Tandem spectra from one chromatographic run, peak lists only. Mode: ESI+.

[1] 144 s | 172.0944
m/z	INTENSITY
172.0939	1000
148.9768	770
130.9663	306
94.0321	238
89.9402	231
150.0139	183
107.9503	154
125.9606	131
122.0190	108
128.9505	60

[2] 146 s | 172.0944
m/z	INTENSITY
172.0943	1000
148.9770	842
130.9665	379
89.9400	280
94.0325	253
125.9609	165
150.0141	159
107.9504	138
71.9298	87
122.0190	80

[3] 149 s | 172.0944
m/z	INTENSITY
172.0942	1000
148.9769	777
130.9662	325
94.0322	281
89.9400	264
150.0138	179
107.9504	160
125.9604	114
122.0189	106
71.9298	72

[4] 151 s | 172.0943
m/z	INTENSITY
172.0940	1000
148.9768	537
130.9659	208
150.0142	197
94.0322	195
89.9399	189
107.9504	115
125.9604	110
122.0191	76
92.0044	68

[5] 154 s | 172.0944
m/z	INTENSITY
172.0941	1000
148.9769	673
130.9661	238
89.9400	193
94.0320	154
150.0141	151
107.9505	144
125.9608	135
122.0192	85
71.9298	44

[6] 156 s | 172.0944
m/z	INTENSITY
172.0942	1000
148.9767	548
130.9660	243
89.9400	181
107.9502	168
94.0323	162
150.0140	130
125.9608	113
84.9600	49
128.9501	49

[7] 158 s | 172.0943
m/z	INTENSITY
172.0941	1000
148.9769	561
130.9662	220
89.9401	179
94.0324	179
150.0137	154
107.9504	147
125.9609	126
122.0192	113
84.9599	55

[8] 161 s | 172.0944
m/z	INTENSITY
172.0941	1000
148.9768	564
130.9659	190
94.0324	188
89.9399	157
150.0141	155
107.9501	150
122.0190	119
125.9607	97
71.9295	77

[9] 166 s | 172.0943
m/z	INTENSITY
172.0940	1000
148.9767	562
130.9663	242
150.0139	224
89.9401	177
94.0321	174
107.9505	119
125.9608	114
122.0190	92
92.0102	71

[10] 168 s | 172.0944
m/z	INTENSITY
172.0940	1000
148.9768	539
150.0140	222
130.9663	194
94.0321	189
89.9401	172
107.9501	131
125.9606	66
122.0190	58
84.9600	42

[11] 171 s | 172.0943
m/z	INTENSITY
172.0940	1000
148.9770	542
89.9399	180
130.9659	169
150.0145	161
107.9504	126
94.0324	104
125.9608	85
122.0191	81
84.9598	68

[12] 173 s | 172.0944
m/z	INTENSITY
172.0941	1000
148.9769	565
89.9401	192
130.9662	188
94.0323	161
150.0137	149
107.9504	121
125.9609	103
122.0191	60
84.9600	58

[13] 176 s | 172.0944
m/z	INTENSITY
172.0941	1000
148.9769	601
150.0137	210
130.9666	184
94.0322	173
89.9400	158
122.0187	148
107.9502	128
125.9604	81
92.0044	40

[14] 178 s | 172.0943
m/z	INTENSITY
172.0941	1000
148.9768	582
150.0137	258
130.9664	227
89.9402	189
94.0322	141
107.9503	129
122.0189	115
125.9605	81
131.9280	43

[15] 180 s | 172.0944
m/z	INTENSITY
172.0942	1000
148.9767	574
150.0140	200
89.9400	177
94.0322	175
130.9660	157
122.0190	119
107.9505	109
125.9605	70
84.9602	50

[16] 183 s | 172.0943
m/z	INTENSITY
172.0940	1000
148.9769	500
130.9661	205
89.9402	182
150.0141	170
94.0322	142
107.9503	137
125.9610	95
122.0190	80
71.9297	73

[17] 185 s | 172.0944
m/z	INTENSITY
172.0941	1000
148.9769	659
150.0139	187
130.9659	186
89.9400	153
94.0325	150
107.9502	127
125.9605	90
122.0191	82
84.9601	36

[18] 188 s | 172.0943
m/z	INTENSITY
172.0940	1000
148.9767	505
130.9662	184
150.0138	164
89.9401	135
94.0323	124
107.9504	90
122.0186	77
84.9599	62
72.9376	47

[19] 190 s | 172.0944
m/z	INTENSITY
172.0941	1000
148.9767	461
150.0142	156
130.9668	143
107.9503	114
89.9401	109
94.0322	105
122.0193	89
125.9611	75
128.9505	39

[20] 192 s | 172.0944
m/z	INTENSITY
172.0942	1000
148.9769	495
89.9401	170
130.9658	165
150.0140	128
94.0323	117
107.9503	94
122.0192	67
125.9608	56
84.9598	42

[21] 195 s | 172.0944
m/z	INTENSITY
172.0941	1000
148.9768	561
150.0139	209
89.9398	193
130.9659	190
94.0322	173
122.0189	133
107.9505	109
125.9609	87
128.9505	44

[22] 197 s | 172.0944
m/z	INTENSITY
172.0941	1000
148.9768	385
150.0140	212
130.9662	144
94.0322	135
89.9401	125
107.9503	105
125.9609	96
122.0188	73
92.0054	34

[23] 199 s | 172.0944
m/z	INTENSITY
172.0942	1000
148.9768	422
94.0322	179
150.0137	166
130.9666	166
122.0190	119
89.9400	108
107.9503	86
84.9598	73
125.9606	44

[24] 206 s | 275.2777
m/z	INTENSITY
275.2772	1000
215.9545	118
106.0866	101
192.9366	74
88.0762	72
151.9582	66
248.0581	65
68.9928	64
57.0708	63
71.0694	63

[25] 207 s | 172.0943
m/z	INTENSITY
172.0942	1000
148.9769	384
150.0141	234
130.9662	144
94.0324	122
89.9402	112
122.0190	100
107.9506	55
125.9611	47
84.9597	45

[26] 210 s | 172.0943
m/z	INTENSITY
172.0940	1000
148.9767	484
150.0140	196
130.9664	157
89.9401	146
94.0324	130
107.9500	66
122.0190	63
125.9612	57
92.0099	42

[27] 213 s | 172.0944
m/z	INTENSITY
172.0941	1000
148.9768	397
150.0139	214
94.0323	155
130.9662	145
89.9401	104
122.0191	93
107.9505	86
84.9601	48
132.0046	37

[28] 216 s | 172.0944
m/z	INTENSITY
172.0941	1000
148.9771	381
150.0141	215
130.9664	173
94.0324	161
122.0190	158
89.9401	113
107.9503	92
125.9612	47
149.9411	40

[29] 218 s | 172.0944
m/z	INTENSITY
172.0941	1000
148.9769	372
150.0140	243
130.9663	143
94.0323	122
122.0189	99
89.9402	82
107.9502	56
132.8488	39
125.9609	34

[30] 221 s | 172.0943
m/z	INTENSITY
172.0941	1000
148.9768	307
150.0139	169
122.0194	129
130.9659	120
94.0323	110
107.9503	95
89.9400	67
125.9612	42
72.9376	32

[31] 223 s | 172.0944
m/z	INTENSITY
172.0942	1000
148.9767	322
150.0141	194
94.0324	124
122.0188	107
89.9400	98
130.9665	77
132.0044	45
107.9498	42
92.0112	38

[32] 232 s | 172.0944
m/z	INTENSITY
172.0942	1000
148.9771	480
150.0141	250
130.9662	238
94.0325	230
89.9402	166
122.0192	162
125.9607	95
132.0035	69
107.9510	68

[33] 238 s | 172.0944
m/z	INTENSITY
172.0942	1000
148.9771	262
150.0143	183
94.0321	106
122.0191	97
130.9663	64
89.9403	42
84.9596	39
117.0268	29
74.9537	26

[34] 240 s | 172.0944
m/z	INTENSITY
172.0941	1000
148.9769	264
150.0142	167
94.0325	127
130.9661	110
89.9401	86
122.0191	80
107.9503	53
92.0038	46
84.9601	42

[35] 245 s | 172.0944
m/z	INTENSITY
172.0940	1000
148.9768	276
150.0141	236
122.0190	128
94.0320	123
130.9659	85
107.9506	47
132.0037	37
89.9397	32
99.0030	31

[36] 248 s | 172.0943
m/z	INTENSITY
172.0940	1000
148.9766	215
94.0322	158
150.0136	146
130.9662	74
122.0189	67
89.9403	53
128.9494	38
107.9502	36
125.9611	31

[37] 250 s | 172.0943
m/z	INTENSITY
172.0939	1000
148.9767	193
150.0138	151
94.0323	118
122.0189	75
89.9400	56
130.9659	41
107.9502	40
84.9599	35
132.0034	29

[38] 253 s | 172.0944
m/z	INTENSITY
172.0941	1000
150.0139	191
148.9769	176
94.0319	130
122.0189	94
130.9663	74
89.9399	67
84.9598	41
132.0039	29
75.8933	25

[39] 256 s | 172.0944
m/z	INTENSITY
172.0939	1000
150.0139	174
148.9769	155
94.0321	104
122.0189	79
130.9661	71
89.9400	49
132.0033	36
125.9607	31
107.9506	31

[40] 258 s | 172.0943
m/z	INTENSITY
172.0939	1000
150.0138	201
148.9765	191
94.0320	87
122.0191	75
130.9663	69
107.9502	39
89.9399	39
106.9082	29
92.0039	26

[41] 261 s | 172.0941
m/z	INTENSITY
172.0939	1000
150.0137	183
148.9767	161
94.0323	135
122.0188	126
130.9660	46
125.9610	33
132.0030	30
57.9226	24

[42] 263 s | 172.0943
m/z	INTENSITY
172.0940	1000
148.9770	188
150.0143	186
94.0323	147
122.0190	115
92.0043	69
130.9668	37
89.9398	34
112.0184	30
107.9508	28

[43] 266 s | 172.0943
m/z	INTENSITY
172.0940	1000
148.9769	162
94.0322	118
150.0138	117
122.0188	79
130.9658	58
89.9403	48
92.0045	29
105.9348	28
82.9626	23

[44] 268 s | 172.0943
m/z	INTENSITY
172.0940	1000
94.0323	159
148.9768	155
150.0139	103
122.0191	79
130.9664	72
128.9507	49
89.9402	35
137.0583	34
132.0027	33

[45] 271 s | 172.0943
m/z	INTENSITY
172.0941	1000
148.9772	182
150.0140	148
94.0322	105
122.0188	66
84.9598	39
89.9402	38
130.9663	37
107.9501	31
90.9672	26

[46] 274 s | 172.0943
m/z	INTENSITY
172.0939	1000
150.0133	197
94.0322	136
148.9769	72
122.0187	65
107.9505	41
123.8767	35
107.0248	27
84.9596	26

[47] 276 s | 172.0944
m/z	INTENSITY
172.0940	1000
150.0143	167
94.0323	144
148.9767	130
122.0194	77
130.9660	49
92.0039	46
89.9399	40
128.9509	35
107.9501	30

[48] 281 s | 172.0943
m/z	INTENSITY
172.0941	1000
150.0139	223
94.0323	140
148.9771	126
122.0192	90
89.9401	66
130.9659	65
107.9501	45
72.9374	30
127.8683	28

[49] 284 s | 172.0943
m/z	INTENSITY
172.0940	1000
150.0136	178
94.0321	136
148.9765	124
122.0190	75
130.9662	57
92.0102	53
89.9399	29
107.9505	27
77.9264	24

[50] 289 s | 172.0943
m/z	INTENSITY
172.0940	1000
150.0139	146
94.0322	109
122.0190	85
148.9768	67
156.8615	28
58.9067	24

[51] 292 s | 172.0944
m/z	INTENSITY
172.0940	1000
150.0138	165
148.9770	140
122.0190	103
94.0322	91
130.9663	47
137.1645	32
88.1029	30
50.9245	24
52.0481	22

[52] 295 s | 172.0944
m/z	INTENSITY
172.0940	1000
150.0139	126
94.0322	106
122.0187	90
148.9767	64
130.9659	59
92.0037	47
155.8303	31

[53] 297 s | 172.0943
m/z	INTENSITY
172.0941	1000
150.0142	144
94.0320	144
92.0046	65
148.9774	57
128.9512	54
122.0192	54
130.9667	29

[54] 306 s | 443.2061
m/z	INTENSITY
443.2043	1000
142.9383	200
173.1325	138
161.0031	72
420.1693	71
100.9123	64
50.9081	46

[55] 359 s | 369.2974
m/z	INTENSITY
369.2973	1000
92.0111	89
60.0812	47

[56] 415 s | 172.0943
m/z	INTENSITY
172.0942	1000
126.1022	186
85.0763	107
113.1071	96
114.1104	87
94.0320	68
59.0610	62
100.0506	54
70.0656	50

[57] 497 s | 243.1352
m/z	INTENSITY
161.0820	1000
202.1086	930
220.1187	383
243.1364	315
179.0928	160
120.0552	85

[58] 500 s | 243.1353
m/z	INTENSITY
202.1087	1000
161.0821	989
220.1197	336
243.1353	191
120.0555	104
179.0925	88
145.0927	55
149.8209	55
146.9526	54
134.0713	50

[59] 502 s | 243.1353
m/z	INTENSITY
202.1085	1000
161.0822	949
220.1186	365
243.1352	217
120.0555	130
179.0927	114
92.0035	86
96.0849	58

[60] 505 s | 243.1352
m/z	INTENSITY
107.9666	1000
90.9769	334
202.1078	123
106.9507	118
161.0821	101
243.1354	46
98.0889	44
100.0285	42
214.0890	41
75.0425	37

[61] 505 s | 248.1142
m/z	INTENSITY
124.0867	1000
125.0903	593
107.9669	171
101.0031	71
135.1515	67
90.9770	65
179.0918	57
112.1354	57

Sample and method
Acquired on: LTQ Orbitrap
Preparation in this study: Pure compounds analysed by LC-MS/MS on an LTQ Orbitrap in positive ion mode.
Run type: standard
Method: LTQ Orbitrap, positive mode
Material: pure plant-isolated natural compound
Title: MSMS-Chooser-[PF078-Stds-01]
